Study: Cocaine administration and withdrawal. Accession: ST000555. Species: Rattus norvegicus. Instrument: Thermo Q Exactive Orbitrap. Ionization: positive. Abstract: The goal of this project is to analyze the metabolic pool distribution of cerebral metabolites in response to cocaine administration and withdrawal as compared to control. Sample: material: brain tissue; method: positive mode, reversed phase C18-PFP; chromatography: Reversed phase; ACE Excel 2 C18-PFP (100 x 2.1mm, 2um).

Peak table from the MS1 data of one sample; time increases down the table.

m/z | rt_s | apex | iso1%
190.1 | 96 | 3.5e4 | -
134.3 | 96 | 3.1e4 | -
556.0 | 96 | 3.0e4 | -
417.3 | 96 | 3.0e4 | -
194.2 | 96 | 8.4e4 | -
488.8 | 96 | 5.1e4 | -
157.2 | 96 | 2.9e4 | -
233.2 | 96 | 2.9e4 | -
189.1 | 96 | 2.7e4 | -
226.2 | 96 | 5.8e4 | -
472.4 | 96 | 2.9e4 | 42
393.1 | 98 | 4.6e4 | -
221.1 | 98 | 4.3e4 | -
429.1 | 98 | 2.6e4 | 41
455.3 | 98 | 5.0e4 | -
259.1 | 98 | 3.4e4 | -
227.9 | 98 | 7.9e4 | -
253.1 | 98 | 5.8e4 | -
227.0 | 98 | 4.8e4 | -
389.1 | 98 | 3.7e4 | -
339.2 | 98 | 3.1e4 | 34
269.0 | 98 | 2.7e4 | -
234.1 | 99 | 5.7e4 | -
522.5 | 99 | 2.9e4 | -
168.2 | 100 | 9.4e4 | -
257.2 | 100 | 3.4e4 | -
264.2 | 100 | 3.0e4 | -
302.2 | 100 | 3.5e4 | -
215.0 | 100 | 3.5e4 | -
479.5 | 101 | 3.4e4 | -
298.1 | 101 | 3.2e4 | -
412.0 | 101 | 5.4e4 | -
253.2 | 101 | 7.8e4 | 19
162.1 | 101 | 4.8e4 | -
393.0 | 101 | 3.5e4 | -
361.6 | 101 | 2.9e4 | 31
232.1 | 101 | 2.6e4 | -
563.9 | 102 | 6.7e4 | 22
226.1 | 102 | 5.5e4 | -
293.1 | 102 | 3.9e4 | -
339.2 | 102 | 3.9e4 | 23
243.0 | 102 | 2.8e4 | -
348.1 | 102 | 9.0e4 | 23
404.1 | 102 | 3.3e4 | -
498.5 | 102 | 2.7e4 | -
460.2 | 102 | 2.6e4 | 34
100.2 | 103 | 6.8e4 | -
217.1 | 103 | 5.2e4 | -
283.0 | 103 | 3.0e4 | -
101.2 | 103 | 2.9e4 | -
366.1 | 103 | 9.3e4 | 21
413.2 | 103 | 6.2e4 | 42
574.3 | 104 | 4.3e4 | -
150.2 | 104 | 4.1e4 | -
485.4 | 104 | 3.2e4 | 42
536.0 | 104 | 2.7e4 | -
416.1 | 104 | 9.7e4 | -
411.2 | 104 | 5.9e4 | 36
192.2 | 104 | 3.7e4 | -
82.9 | 104 | 2.8e4 | -
269.1 | 105 | 5.0e4 | -
505.8 | 105 | 4.6e4 | -
292.2 | 105 | 3.8e4 | -
519.9 | 105 | 3.0e4 | 32
223.2 | 106 | 5.8e4 | -
145.2 | 106 | 1.1e5 | -
301.0 | 106 | 9.9e4 | 14
282.9 | 106 | 9.5e4 | 17
148.1 | 106 | 3.5e4 | -
80.3 | 106 | 3.3e4 | -
216.1 | 106 | 5.3e4 | -
346.1 | 106 | 4.3e4 | 33
305.7 | 106 | 3.4e4 | -
247.2 | 106 | 2.7e4 | -
220.1 | 107 | 8.0e4 | -
250.2 | 107 | 6.6e4 | -
201.1 | 107 | 7.0e4 | -
228.2 | 107 | 5.2e4 | 24
184.1 | 107 | 5.2e4 | -
226.1 | 107 | 3.4e4 | -
358.0 | 107 | 3.1e4 | 34
455.1 | 107 | 2.9e4 | 31
651.0 | 107 | 2.6e4 | -
177.1 | 108 | 3.1e4 | -
290.1 | 108 | 9.3e4 | 20
458.0 | 108 | 5.5e4 | 24
610.3 | 108 | 4.0e4 | 29
104.2 | 108 | 2.7e4 | -
222.1 | 109 | 3.9e4 | -
333.2 | 109 | 3.6e4 | -
505.7 | 109 | 2.9e4 | 35
332.2 | 109 | 2.8e4 | -
257.1 | 110 | 8.6e4 | -
251.2 | 110 | 1.0e5 | 24
185.3 | 110 | 8.1e4 | -
385.0 | 110 | 5.9e4 | 26
204.1 | 110 | 4.6e4 | -
279.1 | 110 | 3.3e4 | -
214.1 | 110 | 3.0e4 | -
161.2 | 110 | 4.2e4 | -
239.1 | 111 | 1.1e5 | 21
218.1 | 111 | 6.0e4 | -
324.2 | 111 | 2.8e4 | -
452.1 | 111 | 3.6e4 | -
172.3 | 112 | 1.2e5 | -
128.3 | 112 | 7.2e4 | -
234.0 | 112 | 5.8e4 | -
144.2 | 112 | 5.7e4 | -
341.9 | 112 | 5.3e4 | -
83.0 | 112 | 3.9e4 | -
287.0 | 112 | 3.7e4 | -
171.1 | 112 | 4.9e4 | -
345.2 | 112 | 4.8e4 | -
243.4 | 112 | 1.2e5 | -
509.9 | 112 | 4.4e4 | -
259.1 | 112 | 3.7e4 | -
302.2 | 112 | 3.3e4 | -
333.8 | 113 | 5.9e4 | 28
264.1 | 113 | 4.5e4 | -
120.2 | 113 | 9.2e4 | -
226.0 | 113 | 6.6e4 | -
265.1 | 113 | 4.3e4 | -
309.9 | 113 | 3.5e4 | -
412.0 | 113 | 3.0e4 | -
382.1 | 113 | 2.9e4 | -
362.9 | 114 | 1.1e5 | 39
311.1 | 114 | 9.3e4 | 26
100.2 | 114 | 5.0e4 | -
246.1 | 114 | 4.1e4 | -
299.1 | 114 | 4.0e4 | -
526.6 | 114 | 3.3e4 | 15
361.1 | 114 | 5.2e4 | -
362.1 | 114 | 5.1e4 | -
525.7 | 114 | 4.5e4 | 39
354.2 | 114 | 2.8e4 | -
251.1 | 114 | 2.6e4 | -
628.6 | 115 | 8.2e4 | -
221.1 | 115 | 8.0e4 | -
681.9 | 115 | 6.5e4 | 30
370.0 | 115 | 5.3e4 | -
384.0 | 115 | 5.3e4 | -
269.1 | 115 | 3.5e4 | -
377.9 | 115 | 2.8e4 | 40
371.0 | 115 | 2.7e4 | -
203.1 | 115 | 4.5e4 | -
404.2 | 115 | 3.9e4 | -
471.7 | 115 | 3.4e4 | 46
524.9 | 115 | 3.2e4 | -
436.1 | 115 | 5.7e4 | -
629.3 | 115 | 4.7e4 | -
478.8 | 116 | 6.0e4 | 24
490.1 | 116 | 2.7e4 | 48
418.1 | 116 | 1.1e5 | 21
315.2 | 116 | 8.6e4 | 23
384.9 | 116 | 8.3e4 | -
160.2 | 116 | 3.4e4 | -
257.1 | 117 | 1.2e5 | -
428.7 | 117 | 8.9e4 | -
551.0 | 117 | 5.5e4 | 28
227.0 | 118 | 1.1e5 | -
352.2 | 118 | 8.9e4 | -
513.9 | 118 | 8.5e4 | 24
389.1 | 118 | 6.6e4 | -
353.2 | 118 | 5.0e4 | -
528.5 | 118 | 4.3e4 | -
549.0 | 118 | 2.7e4 | 33
503.9 | 118 | 5.2e4 | -
216.3 | 118 | 3.0e4 | -
542.2 | 118 | 3.0e4 | 51
537.8 | 118 | 2.9e4 | 44
478.0 | 118 | 2.6e4 | -
787.7 | 118 | 8.5e4 | -
189.1 | 118 | 4.8e4 | -
226.1 | 118 | 4.5e4 | -
264.0 | 118 | 4.5e4 | -
514.5 | 118 | 3.5e4 | -
351.5 | 118 | 3.5e4 | -
212.1 | 119 | 1.1e5 | -
195.1 | 119 | 7.5e4 | -
499.1 | 119 | 6.9e4 | 23
217.1 | 119 | 4.0e4 | -
219.2 | 119 | 3.6e4 | -
463.8 | 119 | 2.7e4 | -
682.0 | 119 | 4.5e4 | -
176.1 | 119 | 2.8e4 | -
445.8 | 120 | 9.4e4 | -
249.2 | 120 | 9.4e4 | -
434.5 | 120 | 5.6e4 | 26
234.0 | 120 | 3.3e4 | -
149.1 | 120 | 2.7e4 | -
223.2 | 120 | 7.9e4 | -
164.9 | 120 | 5.4e4 | -
532.3 | 120 | 3.3e4 | -
524.8 | 120 | 5.0e4 | 35
252.1 | 120 | 4.2e4 | -
361.4 | 121 | 5.1e4 | -
593.9 | 121 | 8.4e4 | 45
319.0 | 121 | 5.0e4 | -
601.4 | 121 | 3.9e4 | -
602.1 | 121 | 3.3e4 | -
492.2 | 122 | 9.6e4 | 22
437.9 | 122 | 7.0e4 | -
242.2 | 122 | 6.9e4 | 17
239.1 | 122 | 3.9e4 | -
602.6 | 122 | 2.6e4 | -
238.2 | 122 | 6.9e4 | -
536.8 | 122 | 5.5e4 | -
738.2 | 122 | 3.7e4 | -
600.6 | 122 | 3.1e4 | -
739.3 | 122 | 3.0e4 | -
237.3 | 122 | 3.0e4 | -
519.4 | 122 | 2.9e4 | -
382.0 | 123 | 1.2e5 | -
576.9 | 123 | 1.1e5 | -
184.2 | 123 | 5.3e4 | -
467.8 | 123 | 3.1e4 | -
536.0 | 123 | 2.9e4 | -
741.0 | 123 | 2.8e4 | -
257.1 | 123 | 1.1e5 | -
579.0 | 123 | 1.0e5 | -
380.2 | 123 | 7.0e4 | -
623.4 | 123 | 4.9e4 | -
409.7 | 123 | 3.7e4 | -
373.1 | 123 | 3.5e4 | -
386.2 | 124 | 1.1e5 | 17
698.8 | 124 | 9.1e4 | 23
768.0 | 124 | 7.7e4 | 55
578.4 | 124 | 6.0e4 | -
545.9 | 124 | 5.8e4 | -
428.0 | 124 | 4.8e4 | -
264.0 | 124 | 4.3e4 | -
666.0 | 124 | 3.9e4 | 21
628.9 | 124 | 3.7e4 | -
232.2 | 125 | 9.5e4 | -
458.1 | 125 | 3.8e4 | 38
155.2 | 125 | 3.6e4 | -
315.2 | 125 | 3.6e4 | -
233.2 | 125 | 3.2e4 | -
629.5 | 125 | 2.6e4 | -
229.0 | 125 | 1.1e5 | -
293.3 | 125 | 4.0e4 | -
290.4 | 125 | 3.6e4 | -
230.0 | 125 | 3.6e4 | -
597.9 | 125 | 3.6e4 | -
231.2 | 125 | 3.2e4 | -
418.1 | 125 | 1.2e5 | -
419.0 | 125 | 8.5e4 | -
457.9 | 125 | 4.3e4 | 34
508.7 | 125 | 3.1e4 | -
551.0 | 125 | 3.0e4 | -
657.5 | 126 | 4.5e4 | 32
429.1 | 126 | 4.4e4 | 29
329.6 | 126 | 4.3e4 | -
524.2 | 126 | 3.1e4 | -
152.2 | 126 | 5.5e4 | -
591.0 | 126 | 2.6e4 | -
645.6 | 127 | 4.4e4 | 20
226.4 | 127 | 2.7e4 | -
509.7 | 127 | 7.2e4 | 40
389.2 | 127 | 6.2e4 | -
237.2 | 127 | 6.0e4 | -
471.3 | 127 | 3.0e4 | -
475.1 | 127 | 2.9e4 | -
390.2 | 127 | 2.7e4 | -
703.2 | 127 | 3.7e4 | 56
527.4 | 127 | 3.1e4 | -
519.9 | 128 | 7.4e4 | -
240.2 | 128 | 1.1e5 | 18
255.0 | 128 | 9.0e4 | -
257.0 | 128 | 7.2e4 | 24
306.2 | 128 | 2.7e4 | -
743.8 | 128 | 2.7e4 | -
357.2 | 129 | 9.5e4 | -
295.1 | 129 | 7.9e4 | 19
423.4 | 129 | 5.6e4 | -
380.4 | 129 | 5.5e4 | 31
714.5 | 129 | 5.0e4 | -
259.0 | 129 | 4.7e4 | -
374.1 | 129 | 4.6e4 | -
367.3 | 129 | 3.7e4 | -
402.5 | 129 | 2.8e4 | -
393.2 | 129 | 2.8e4 | -
252.3 | 129 | 2.7e4 | -
445.2 | 130 | 3.2e4 | -
264.0 | 130 | 2.9e4 | -
80.3 | 130 | 2.8e4 | -
168.4 | 130 | 6.3e4 | -
316.2 | 130 | 4.9e4 | 33
202.1 | 130 | 4.7e4 | -
251.2 | 131 | 1.0e5 | -
517.0 | 131 | 8.8e4 | 23
278.1 | 131 | 3.3e4 | -
416.1 | 131 | 9.7e4 | 26
631.9 | 131 | 2.6e4 | -
95.3 | 132 | 7.1e4 | -
505.2 | 132 | 4.0e4 | -
304.2 | 132 | 3.5e4 | -
655.0 | 132 | 3.5e4 | 40
300.4 | 132 | 8.5e4 | -
301.4 | 132 | 6.4e4 | -
161.1 | 132 | 3.0e4 | -
377.9 | 132 | 5.5e4 | 17
192.3 | 132 | 4.9e4 | -
743.1 | 132 | 4.8e4 | -
269.9 | 132 | 3.8e4 | -
836.8 | 132 | 3.1e4 | 55
213.0 | 133 | 1.1e5 | 21
402.9 | 133 | 7.7e4 | -
194.2 | 133 | 7.4e4 | -
436.0 | 133 | 5.7e4 | 29
391.0 | 133 | 5.5e4 | -
193.3 | 133 | 4.8e4 | -
929.3 | 133 | 2.9e4 | -
412.9 | 133 | 7.2e4 | -
536.1 | 133 | 2.8e4 | -
399.2 | 133 | 9.6e4 | -
397.9 | 133 | 7.8e4 | -
707.6 | 134 | 1.1e5 | 14
430.9 | 134 | 1.0e5 | 28
808.1 | 134 | 8.2e4 | -
721.9 | 134 | 6.7e4 | -
264.9 | 134 | 6.4e4 | -
443.2 | 134 | 5.0e4 | 39
318.0 | 134 | 2.7e4 | -
281.2 | 134 | 1.0e5 | -
223.2 | 134 | 8.0e4 | -
817.2 | 134 | 6.3e4 | -
117.2 | 134 | 5.6e4 | -
525.8 | 134 | 5.2e4 | -
372.8 | 134 | 3.9e4 | 28
82.9 | 134 | 3.6e4 | -
491.0 | 134 | 2.9e4 | -
349.0 | 134 | 2.8e4 | -
239.1 | 135 | 9.3e4 | 17
261.1 | 135 | 6.8e4 | -
394.9 | 135 | 3.0e4 | -
456.4 | 135 | 9.0e4 | -
457.4 | 135 | 7.0e4 | 30
147.1 | 135 | 4.7e4 | -
342.7 | 135 | 4.0e4 | -
684.2 | 135 | 3.0e4 | -
164.1 | 135 | 4.7e4 | -
295.1 | 136 | 5.7e4 | -
510.3 | 136 | 3.7e4 | -
494.9 | 137 | 9.6e4 | 21
120.2 | 137 | 2.9e4 | -
465.0 | 137 | 8.4e4 | 23
696.4 | 137 | 3.7e4 | -
301.3 | 138 | 1.0e5 | -
650.7 | 138 | 5.2e4 | -
764.4 | 138 | 4.0e4 | -
302.3 | 138 | 3.7e4 | -
481.9 | 138 | 1.1e5 | -
611.8 | 138 | 9.6e4 | -
764.9 | 138 | 4.3e4 | -
448.2 | 139 | 4.0e4 | -
324.0 | 139 | 3.8e4 | -
292.3 | 139 | 2.8e4 | -
253.2 | 140 | 3.4e4 | -
165.0 | 140 | 3.1e4 | -
300.3 | 140 | 8.6e4 | -
582.1 | 140 | 5.6e4 | 45
522.4 | 140 | 2.8e4 | -
695.9 | 140 | 2.7e4 | -
212.2 | 141 | 3.4e4 | -
507.8 | 141 | 2.9e4 | -
356.0 | 141 | 1.2e5 | 28
476.5 | 141 | 6.5e4 | -
364.1 | 141 | 5.5e4 | -
306.2 | 141 | 4.8e4 | -
355.4 | 141 | 2.7e4 | -
306.3 | 141 | 8.9e4 | 25
206.1 | 141 | 6.3e4 | -
460.3 | 141 | 5.9e4 | 35
221.1 | 141 | 3.2e4 | -
479.9 | 141 | 2.9e4 | -
574.3 | 141 | 2.7e4 | -
226.0 | 142 | 9.7e4 | -
295.1 | 142 | 5.4e4 | 23
925.4 | 142 | 4.0e4 | -
567.5 | 142 | 2.8e4 | -
771.2 | 142 | 2.7e4 | -
469.2 | 142 | 4.3e4 | -
148.1 | 142 | 3.2e4 | -
176.1 | 143 | 5.0e4 | -
159.1 | 143 | 4.9e4 | -
397.8 | 143 | 3.9e4 | -
213.9 | 143 | 3.8e4 | -
338.2 | 143 | 3.6e4 | -
577.8 | 143 | 3.0e4 | 52
576.6 | 143 | 2.8e4 | -
488.0 | 143 | 2.7e4 | -
195.1 | 143 | 7.3e4 | -
172.1 | 143 | 6.2e4 | -
173.0 | 143 | 3.9e4 | -
137.2 | 143 | 3.8e4 | -
440.9 | 144 | 4.8e4 | -
610.2 | 144 | 3.8e4 | 51
697.3 | 144 | 3.4e4 | -
653.9 | 144 | 3.3e4 | -
